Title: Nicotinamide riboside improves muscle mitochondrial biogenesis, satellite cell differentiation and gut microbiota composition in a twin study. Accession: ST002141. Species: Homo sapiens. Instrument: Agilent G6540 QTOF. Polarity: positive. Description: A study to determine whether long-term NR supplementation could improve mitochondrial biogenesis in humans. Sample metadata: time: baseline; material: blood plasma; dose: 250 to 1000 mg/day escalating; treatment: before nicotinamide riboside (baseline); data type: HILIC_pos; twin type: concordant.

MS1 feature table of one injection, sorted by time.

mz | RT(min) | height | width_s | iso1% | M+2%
134.096 | 0.09 | 5.4e2 | 20 | - | -
156.110 | 0.09 | 4.3e2 | 4 | - | -
337.323 | 0.10 | 6.6e2 | 17 | - | -
528.436 | 0.11 | 5.7e2 | 5 | - | -
92.933 | 0.12 | 5.7e2 | 7 | - | -
364.140 | 0.12 | 3.6e2 | 4 | - | -
542.432 | 0.13 | 4.0e2 | 7 | - | -
137.115 | 0.14 | 1.1e3 | 7 | - | -
256.264 | 0.14 | 7.9e2 | 6 | - | -
251.185 | 0.14 | 6.8e2 | 10 | - | -
178.161 | 0.14 | 4.9e2 | 6 | - | -
393.320 | 0.15 | 3.7e2 | 6 | - | -
196.152 | 0.16 | 5.0e2 | 6 | - | -
210.163 | 0.16 | 4.9e2 | 6 | - | -
218.078 | 0.16 | 4.4e2 | 9 | - | -
341.132 | 0.17 | 4.1e2 | 5 | - | -
152.116 | 0.18 | 5.0e2 | 4 | - | -
703.539 | 0.18 | 4.7e2 | 9 | - | -
216.196 | 0.18 | 4.7e2 | 16 | - | -
294.247 | 0.18 | 3.6e2 | 3 | - | -
172.097 | 0.19 | 5.8e2 | 5 | - | -
456.357 | 0.19 | 3.6e2 | 6 | - | -
251.153 | 0.20 | 7.7e2 | 6 | - | -
746.563 | 0.20 | 4.9e2 | 10 | - | -
279.158 | 0.20 | 4.2e2 | 3 | - | -
112.039 | 0.20 | 3.6e2 | 16 | - | -
586.452 | 0.20 | 3.6e2 | 7 | - | -
323.288 | 0.21 | 4.0e2 | 4 | - | -
322.283 | 0.22 | 9.1e2 | 12 | - | -
366.318 | 0.22 | 4.8e2 | 7 | - | -
462.320 | 0.22 | 4.0e2 | 9 | - | -
364.308 | 0.23 | 8.8e2 | 4 | - | -
153.101 | 0.23 | 6.7e2 | 2 | - | -
406.202 | 0.23 | 4.6e2 | 14 | - | -
167.119 | 0.23 | 4.3e2 | 5 | - | -
408.332 | 0.23 | 4.2e2 | 4 | - | -
572.443 | 0.23 | 4.1e2 | 4 | - | -
169.134 | 0.23 | 3.9e2 | 4 | - | -
429.388 | 0.23 | 3.6e2 | 7 | - | -
337.143 | 0.24 | 1.0e3 | 11 | - | -
